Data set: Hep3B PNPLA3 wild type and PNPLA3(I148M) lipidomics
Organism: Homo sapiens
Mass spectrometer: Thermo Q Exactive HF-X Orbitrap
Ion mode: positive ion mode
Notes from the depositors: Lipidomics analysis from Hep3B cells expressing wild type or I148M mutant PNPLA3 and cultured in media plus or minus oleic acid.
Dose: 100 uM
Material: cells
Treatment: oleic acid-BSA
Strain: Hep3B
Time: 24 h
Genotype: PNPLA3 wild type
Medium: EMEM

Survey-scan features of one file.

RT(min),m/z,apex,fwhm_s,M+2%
16.33,652.6342,7.1e5,10,-
16.34,980.2778,6.5e6,7,85
16.34,1007.2883,8.0e5,5,87
16.36,508.5450,1.0e6,6,-
16.39,572.5764,8.9e5,6,-
16.39,721.5747,7.2e5,5,-
16.39,234.0971,6.4e5,29,-
16.41,903.8197,1.3e6,4,-
16.41,716.6193,1.2e6,9,-
16.41,990.7442,1.1e6,8,-
16.41,876.8014,1.0e6,5,-
16.41,866.6619,6.9e5,15,-
16.42,663.5199,9.0e5,5,-
16.44,939.8482,3.7e6,8,25
16.44,852.6442,1.1e6,7,-
16.44,956.8743,9.1e5,7,-
16.44,847.6248,7.1e5,15,-
16.45,632.6327,2.0e6,5,13
16.45,1310.0848,1.4e6,5,40
16.45,512.3006,5.7e5,26,-
16.47,1153.8293,7.4e6,5,27
16.47,1289.1569,4.3e6,6,42
16.47,1158.7846,3.9e6,5,21
16.47,1118.7916,2.2e6,5,28
16.47,832.6212,1.6e6,6,-
16.47,919.8795,7.8e5,7,-
16.47,214.4579,7.8e5,12,-
16.47,275.2773,5.9e5,82,-
16.48,1315.1719,7.1e6,5,49
16.48,649.5764,4.7e6,6,15
16.48,693.6136,1.7e6,7,-
16.48,1336.1001,1.4e6,5,44
16.48,846.6215,1.2e6,15,-
16.48,722.6287,8.5e5,6,-
16.48,834.6307,6.7e5,5,-
16.48,733.5258,6.1e5,6,-
16.50,648.6284,4.4e6,5,14
16.50,630.6180,3.3e6,5,-
16.50,902.8165,2.0e6,4,-
16.50,664.4570,1.5e6,52,-
16.50,876.8016,1.4e6,4,-
16.50,841.7148,1.2e6,15,22
16.50,537.5354,1.2e6,77,-
16.50,815.6368,8.5e5,19,-
16.50,672.5256,7.9e5,80,-
16.50,739.5445,7.6e5,6,-
16.51,798.6813,6.6e6,7,13
16.51,790.6866,4.2e6,14,-
16.51,780.6708,2.0e6,6,13
16.51,820.6615,9.3e5,7,-
16.51,1305.1640,6.2e5,4,-
16.53,579.5345,3.2e6,5,8
16.54,614.5716,7.4e6,5,8
16.54,619.5270,5.5e6,5,8
16.54,1242.0806,5.3e6,5,37
16.54,1263.1412,2.9e6,5,34
16.54,656.5951,2.1e6,5,-
16.54,1237.1255,1.9e6,5,-
16.54,635.5009,1.6e6,5,-
16.54,830.7077,1.4e6,5,-
16.54,1216.0654,1.3e6,4,-
16.54,678.6498,7.2e5,5,-
16.54,678.6029,6.9e5,5,-
16.54,1258.0558,5.9e5,5,-
16.56,623.5609,1.1e6,5,-
16.56,965.8646,8.2e5,7,-
16.56,1279.1490,6.3e5,5,61
16.56,713.5293,6.0e5,6,-
16.57,661.5166,7.9e6,5,14
16.57,791.6904,1.1e6,14,-
16.57,1284.0704,9.6e5,5,53
16.59,732.5899,8.7e5,7,-
16.60,826.6301,8.4e5,7,-
16.63,692.6183,2.7e6,6,14
16.63,697.5737,1.8e6,5,-
16.63,713.5484,6.4e5,5,-
16.65,758.6055,1.5e6,10,-
16.66,580.6023,3.0e6,5,-
16.70,676.6716,1.2e6,6,-
16.70,706.6814,1.0e6,6,-
16.70,654.6403,8.7e5,6,-
16.70,707.7018,7.8e5,5,-
16.70,643.8252,7.1e5,5,-
16.70,653.4840,7.1e5,5,-
16.70,214.4594,7.1e5,10,-
16.70,684.6508,7.0e5,5,-
16.70,626.0134,5.9e5,5,-
16.71,1296.2505,6.7e6,5,43
16.71,686.5847,5.1e6,7,17
16.71,612.6076,4.5e6,5,12
16.71,974.7498,4.3e6,5,22
16.71,264.2683,2.2e6,5,-
16.71,1302.2441,1.2e6,5,48
16.71,856.6787,6.9e5,11,-
16.71,1280.2575,6.7e5,5,-
16.71,1340.2888,6.6e5,4,-
16.71,996.7320,6.2e5,5,-
16.71,600.6076,6.0e5,5,-
16.72,654.6115,1.1e6,7,-
16.72,777.7801,7.4e5,6,-
16.74,684.6116,1.4e6,84,-
16.75,808.6212,2.4e6,6,-
16.75,989.8617,1.9e6,6,25
16.75,838.6304,1.7e6,6,23
16.75,1026.9493,5.7e5,5,-
16.77,1011.9169,2.5e6,5,-
16.77,823.6663,2.4e6,15,-
16.77,986.9119,5.9e5,5,-
16.78,947.9111,3.4e6,7,23
16.80,1005.8562,1.1e6,110,-
16.80,707.4908,5.8e5,102,-
16.83,760.6208,7.0e5,7,-
16.84,650.6565,1.7e6,6,-
16.84,838.7121,1.6e6,6,20
16.86,628.5993,2.6e6,5,-
16.86,724.6045,2.1e6,138,-
16.88,666.6519,5.2e6,7,11
16.88,660.5689,2.1e6,6,18
16.88,1266.2019,1.7e6,5,44
16.88,586.5921,1.2e6,6,-
16.88,634.6130,7.8e5,5,-
16.88,714.6890,6.8e5,7,-
16.88,264.2684,6.3e5,6,-
16.88,826.6679,6.1e5,38,-
16.89,674.6450,1.5e6,7,-
16.89,656.6338,1.2e6,7,-
16.89,671.5588,9.0e5,5,-
16.89,697.6605,6.0e5,7,-
16.91,696.6259,1.1e6,7,-
16.92,729.6599,2.5e6,186,-
16.94,1027.9111,1.2e6,45,-
16.95,828.6475,7.5e6,7,18
16.95,1054.2968,3.6e6,5,94
16.95,1102.8045,8.3e5,11,39
16.97,850.6290,5.9e5,7,-
16.98,662.6445,1.2e6,6,-
16.98,636.6289,1.1e6,6,-
16.98,644.6325,8.4e5,5,-
16.98,820.7036,6.8e5,7,29
17.01,800.6503,8.0e5,29,-
17.03,708.6092,1.1e6,45,-
17.05,876.6458,1.7e6,7,-
17.05,751.5636,6.4e5,7,-
17.06,794.6864,5.3e6,6,16
17.06,834.6787,5.1e6,6,18
17.11,692.6660,7.7e6,5,12
17.11,1318.2324,2.5e6,5,53
17.11,686.5849,2.4e6,6,16
17.11,876.6847,1.1e6,27,-
17.11,654.6380,9.0e5,5,-
17.11,863.6989,7.7e5,20,-
17.11,1297.2554,6.6e5,4,-
17.12,612.6079,1.1e6,5,-
17.14,802.6315,4.6e6,7,15
17.15,723.6013,4.6e6,137,-
17.18,1028.9164,8.8e5,143,-
17.20,746.6572,2.9e6,184,-
17.20,1028.7887,1.0e6,10,25
17.23,662.6443,2.1e6,6,18
17.23,684.6240,1.7e6,4,-
17.23,644.6338,1.6e6,6,24
17.24,727.5635,1.2e6,13,-
17.24,624.6283,1.1e6,6,-
17.24,700.6061,9.9e5,86,-
17.26,878.6987,6.2e5,32,-
17.28,896.7097,6.3e5,15,-
17.29,844.6788,7.0e6,19,34
17.29,776.6526,2.1e6,20,20
17.29,650.6426,1.3e6,5,-
17.29,892.6755,7.9e5,11,-
17.29,821.7072,7.1e5,13,-
17.29,820.7045,5.7e5,10,-
17.31,797.6895,7.9e5,15,-
17.31,905.6702,7.4e5,13,-
17.33,984.9051,4.5e6,4,-
17.33,989.8608,3.4e6,7,26
17.33,1026.9466,8.7e5,6,-
17.33,808.9273,8.1e5,11,-
17.33,822.5571,7.9e5,11,-
17.33,878.6595,6.4e5,6,-
17.35,1011.9166,4.6e6,7,32
17.35,802.6308,2.9e6,8,-
17.35,815.6084,1.1e6,10,-
17.35,698.6079,8.2e5,11,-
17.35,803.6720,8.0e5,19,-
17.35,1025.9316,5.9e5,7,-
17.36,947.9107,5.3e6,7,22
17.36,696.5934,7.5e5,6,-
17.38,369.3512,1.9e6,9,-
17.38,703.5668,1.2e6,10,-
17.38,701.5480,8.6e5,6,-
17.38,668.6544,6.4e5,8,-
17.39,1164.8333,1.3e6,5,27
17.39,819.7116,8.8e5,16,-
17.39,642.6154,5.8e5,5,-
17.41,852.6841,2.9e6,21,17
17.42,680.6664,2.9e6,6,-
17.44,828.6455,8.7e5,6,-
17.45,269.2261,2.4e6,9,-
17.45,1128.3149,1.8e6,5,-
17.45,818.6621,9.8e5,24,-
17.45,624.6282,8.2e5,5,-
17.48,1283.1571,7.0e6,6,38
17.48,668.6178,4.0e6,6,14
17.48,673.5739,2.8e6,6,21
17.48,1310.1672,1.8e6,7,68
17.48,1288.1119,1.7e6,6,41
17.48,689.5487,8.3e5,5,-
17.48,313.2735,7.2e5,5,-
17.48,633.5813,7.1e5,6,-
17.48,1350.1747,6.6e5,4,-
17.48,1325.1968,5.8e5,5,-
17.50,699.5887,7.4e6,5,-
17.50,395.3517,2.6e6,5,-
17.50,715.5629,2.4e6,5,18
17.50,1246.1618,2.4e6,6,45
17.50,1376.1913,1.1e6,4,39
17.51,339.2891,2.1e6,5,-
17.51,659.5957,1.7e6,4,19
17.51,600.6077,8.4e5,6,-
17.51,799.6787,5.6e5,5,-
17.53,834.7170,1.8e6,6,-
17.53,839.6748,1.5e6,4,-
17.53,860.7333,1.3e6,7,-
17.53,861.7344,1.3e6,7,-
17.53,720.6504,1.0e6,5,-
17.53,725.6098,9.4e5,42,-
17.53,383.3305,8.6e5,5,-
17.54,724.6596,1.7e6,4,13
17.54,865.6888,9.6e5,7,-
17.54,887.7469,8.3e5,5,-
17.54,891.7035,6.4e5,5,-
17.54,886.7488,6.0e5,8,-
17.56,751.6696,6.5e5,5,-
17.57,995.9107,6.1e5,6,-
17.59,634.6494,7.5e6,5,11
17.59,656.6313,1.6e6,5,-
17.59,810.7181,1.2e6,5,19
17.59,678.6875,1.0e6,5,-
17.59,837.7328,8.7e5,10,-
17.60,647.5586,1.0e6,6,-
17.62,822.6733,2.9e6,34,18
17.62,642.6029,7.0e5,6,-
17.63,673.5739,2.3e6,5,11
17.63,662.6443,1.2e6,5,-
17.63,644.6342,1.0e6,4,-
17.63,369.3363,7.0e5,4,-
17.65,854.6579,6.6e5,6,-
17.68,676.6602,6.7e6,6,12
17.68,720.6972,1.2e6,6,-
17.69,698.6422,5.2e6,6,12
17.69,658.6494,4.5e6,6,17
17.71,630.6159,1.4e6,5,-
17.71,893.7198,7.0e5,5,-
17.72,608.6339,7.1e6,6,10
17.72,745.6563,6.1e6,186,-
17.72,652.6737,7.3e5,5,-
17.75,271.1514,1.3e6,123,-
17.75,638.6464,6.7e5,5,-
17.77,736.6447,6.1e5,14,-
17.82,1030.8044,1.7e6,9,22
17.83,603.5341,1.7e6,8,15
17.85,1056.8199,4.3e6,6,24
17.85,747.6638,7.1e5,148,-
17.87,867.7043,1.5e6,9,-
17.87,577.5188,1.1e6,13,-
17.87,339.2892,6.5e5,8,-
17.88,862.7490,3.7e6,6,-
17.88,656.6286,1.6e6,6,-
17.88,678.6870,1.4e6,5,-
17.88,1202.3338,1.3e6,5,-
17.88,383.3305,1.0e6,6,-
17.88,856.6770,1.0e6,6,-
17.88,841.6876,9.7e5,6,-
17.88,760.6920,8.4e5,101,-
17.88,912.7652,7.6e5,6,-
17.88,696.5927,7.2e5,6,-
17.90,694.6816,7.7e6,6,11
17.90,1322.2641,3.3e6,5,43
17.90,836.7330,3.3e6,7,29
17.90,688.6005,2.9e6,6,19
17.90,614.6232,2.5e6,6,13
17.90,1300.2825,1.8e6,3,39
17.90,889.7622,1.3e6,9,-
17.90,264.2683,1.1e6,5,-
17.90,1306.2733,5.9e5,3,-
17.91,840.7285,1.3e6,5,-
17.92,886.7499,6.3e5,14,-
17.95,902.8172,5.2e6,4,-
17.95,829.7163,4.5e6,23,14
17.95,876.8011,3.4e6,4,-
17.95,808.7024,9.9e5,4,-
17.95,834.7180,8.6e5,5,-
17.95,907.7742,6.9e5,4,-
17.95,841.7270,6.8e5,8,-
17.97,735.5693,1.3e6,7,20
18.00,721.5805,6.5e5,7,-
18.00,762.6601,6.3e5,16,-
18.08,830.6630,4.9e6,6,16
18.08,903.8201,8.0e5,4,-
18.08,676.6602,6.6e5,5,-
18.08,876.8013,6.4e5,4,-
18.11,995.9110,1.2e6,7,27
18.11,664.6623,6.0e5,6,-
18.14,1362.9429,6.0e5,10,38
18.17,795.6282,6.7e6,5,20
18.17,817.6100,4.6e6,5,16
18.17,839.6643,4.4e6,5,17
18.17,622.6496,2.0e6,6,-
18.17,833.5839,1.3e6,6,-
18.17,868.6750,8.0e5,5,-
18.17,854.6997,7.3e5,10,-
18.19,1388.9593,3.4e6,11,41
18.19,711.5685,1.6e6,7,12
18.19,652.6600,1.1e6,6,-
18.19,234.0971,8.3e5,147,-
18.21,890.7800,6.5e6,6,-
18.21,895.7356,3.4e6,6,-
18.21,917.7923,2.1e6,6,-
18.21,855.7436,1.0e6,6,18
18.21,911.7079,8.8e5,6,-
18.21,573.4872,8.4e5,17,-
18.21,1438.9740,7.1e5,13,-
18.22,864.7643,6.1e6,7,-
18.22,869.7197,3.4e6,7,-
18.22,940.7383,1.3e6,5,18
18.22,885.6940,7.6e5,7,-
18.22,1371.9325,5.9e5,8,-
18.24,838.7487,2.4e6,5,-
18.24,843.7026,1.3e6,5,-
18.24,864.7081,1.2e6,7,27
18.24,1276.3522,8.4e5,4,-
18.27,788.6754,1.9e6,10,-
18.27,898.7572,6.4e5,5,-
18.27,762.6594,6.2e5,8,-
18.28,945.7503,7.1e5,13,-
18.30,938.7800,1.5e6,7,-
18.30,964.7958,1.4e6,5,-
18.30,940.7965,1.3e6,12,-
18.30,943.7370,8.3e5,7,-
18.30,969.7530,6.5e5,5,-
18.31,1397.9476,1.8e6,8,34
18.31,1419.9269,1.1e6,9,47
18.33,664.6611,2.9e6,6,-
18.33,646.6498,2.3e6,6,19
18.33,888.7643,1.5e6,8,-
18.33,1464.9899,1.4e6,10,-
18.34,696.6499,3.8e6,5,15
18.34,661.6122,7.9e5,5,-
18.36,727.6204,5.4e6,6,10
18.36,687.6286,3.1e6,8,11
18.36,423.3829,3.0e6,6,-
18.36,712.6446,2.4e6,6,-
18.36,339.2891,1.8e6,6,-
18.36,743.5913,8.9e5,3,-
18.36,313.2735,7.6e5,6,-
18.37,652.6602,1.9e6,5,-
18.37,493.4246,7.0e5,9,-
18.37,759.5902,5.9e5,6,-
18.37,876.7611,5.8e5,5,-
18.39,575.5030,2.0e6,6,-
18.39,603.5344,1.8e6,6,-
18.39,890.7233,1.3e6,7,25
18.39,850.7470,6.4e5,6,-
18.40,866.7794,6.7e6,5,20
18.40,871.7354,4.2e6,5,-
18.40,894.7988,2.3e6,6,-
18.40,766.6821,2.0e6,17,-
18.40,549.4874,2.0e6,5,-
18.40,743.6178,1.6e6,10,18
18.40,934.8045,1.1e6,12,40
18.40,898.7600,1.1e6,6,-
18.40,887.7087,1.0e6,5,-
18.42,1423.9628,1.7e6,11,49
18.42,687.5714,1.1e6,7,-
18.42,940.7392,1.1e6,4,-
18.42,662.6813,9.6e5,4,-
18.42,840.7632,9.3e5,4,-
18.42,785.6062,8.9e5,18,-
18.42,946.8262,8.5e5,6,-
18.42,883.7750,8.1e5,4,-
18.43,769.6311,2.8e6,18,16
18.43,369.3513,2.6e6,10,-
18.43,1445.9418,1.3e6,8,53
18.43,916.7381,1.1e6,9,-
18.43,908.7879,8.7e5,9,-
18.43,1084.8518,7.7e5,6,-
18.46,1491.0058,1.0e6,16,-
18.48,966.7542,2.9e6,4,32
18.48,1058.8351,2.7e6,6,23
18.48,844.6794,6.7e5,8,-
18.49,898.7216,1.9e6,18,-
18.49,1402.9747,1.4e6,9,40
18.49,605.5495,9.0e5,8,-
18.49,964.7954,7.1e5,6,-
18.49,599.5031,6.1e5,15,-
18.51,840.7070,6.5e6,7,26
18.51,814.6910,4.6e6,6,-
18.51,887.6877,1.9e6,5,-
18.51,903.6612,1.7e6,5,21
